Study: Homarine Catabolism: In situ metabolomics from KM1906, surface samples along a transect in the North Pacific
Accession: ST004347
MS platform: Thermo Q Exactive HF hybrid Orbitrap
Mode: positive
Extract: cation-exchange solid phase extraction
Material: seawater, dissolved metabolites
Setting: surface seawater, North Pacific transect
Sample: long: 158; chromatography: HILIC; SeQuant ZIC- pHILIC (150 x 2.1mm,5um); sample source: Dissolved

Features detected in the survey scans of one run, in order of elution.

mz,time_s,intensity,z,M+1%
765.072,697,2.0e4,-,-
148.112,697,1.8e4,-,-
168.029,697,1.8e4,-,-
109.076,697,1.7e4,-,-
430.996,698,8.5e4,-,-
117.066,698,4.7e4,-,-
727.087,698,4.7e4,-,-
416.051,698,4.7e4,1,36
415.018,698,4.2e4,1,28
570.985,698,2.4e4,-,-
204.087,698,2.4e4,-,-
771.050,698,2.1e4,-,-
648.963,698,2.1e4,-,-
193.095,698,2.1e4,-,-
411.056,698,1.9e4,-,-
227.584,698,1.7e4,-,-
230.065,698,1.7e4,-,-
432.029,699,9.5e4,1,29
705.105,699,4.5e4,-,-
374.041,699,3.5e4,-,-
564.985,699,3.4e4,-,-
496.980,699,2.6e4,-,-
634.967,699,2.4e4,-,-
172.097,699,1.9e4,-,-
153.077,699,1.8e4,-,-
458.995,699,1.7e4,-,-
473.056,700,2.6e4,-,-
391.012,700,2.4e4,-,-
128.144,700,1.7e4,-,-
355.061,701,6.2e4,-,-
182.045,701,1.7e4,-,-
510.009,702,2.3e4,-,-
125.082,702,1.6e4,-,-
195.122,704,1.7e4,-,-
396.023,704,1.7e4,-,-
158.986,704,1.6e4,-,-
125.038,705,4.8e4,-,-
253.946,706,1.6e4,-,-
316.955,707,4.0e4,-,-
124.042,707,3.9e4,-,-
398.914,707,1.6e4,-,-
360.150,711,2.6e4,-,-
294.973,712,5.2e4,-,-
210.930,712,2.3e4,-,-
183.040,712,2.3e4,-,-
304.900,712,2.2e4,-,-
202.180,712,1.9e4,-,-
352.910,712,1.6e4,-,-
422.870,713,2.7e4,-,-
475.894,713,2.0e4,-,-
479.864,713,1.9e4,-,-
201.033,713,1.7e4,-,-
100.040,713,1.7e4,-,-
150.014,714,4.6e4,-,-
120.004,715,2.1e4,-,-
217.004,715,1.7e4,-,-
118.062,717,5.5e4,-,-
166.050,717,1.9e4,-,-
96.056,717,5.6e4,-,-
85.052,717,4.5e4,-,-
86.097,717,4.5e4,-,-
107.061,717,2.7e4,-,-
179.011,717,2.6e4,-,-
137.057,717,2.5e4,-,-
222.950,717,2.0e4,-,-
125.082,717,1.8e4,-,-
106.066,717,1.8e4,-,-
184.920,717,1.7e4,-,-
120.056,718,3.6e4,-,-
123.056,718,3.4e4,-,-
69.045,718,3.1e4,-,-
226.937,718,1.9e4,-,-
70.041,718,1.7e4,-,-
135.067,718,1.6e4,-,-
396.395,718,1.6e4,-,-
314.147,718,1.6e4,-,-
109.077,718,1.5e4,-,-
334.090,718,1.5e4,-,-
136.950,719,4.7e4,-,-
163.033,721,2.1e4,-,-
116.053,721,1.9e4,-,-
259.951,722,2.0e4,-,-
144.081,722,1.8e4,-,-
246.099,722,1.7e4,-,-
456.883,722,1.7e4,-,-
170.154,722,1.5e4,-,-
338.870,723,3.2e4,-,-
314.887,723,2.4e4,-,-
258.917,723,2.2e4,-,-
95.019,723,1.7e4,-,-
102.056,724,1.9e4,-,-
253.999,725,1.8e4,-,-
128.093,725,1.5e4,-,-
212.936,726,2.0e4,-,-
259.033,726,1.9e4,-,-
151.112,726,1.6e4,-,-
277.961,726,1.6e4,-,-
180.049,726,1.6e4,-,-
381.298,726,1.5e4,-,-
130.050,727,6.7e4,-,-
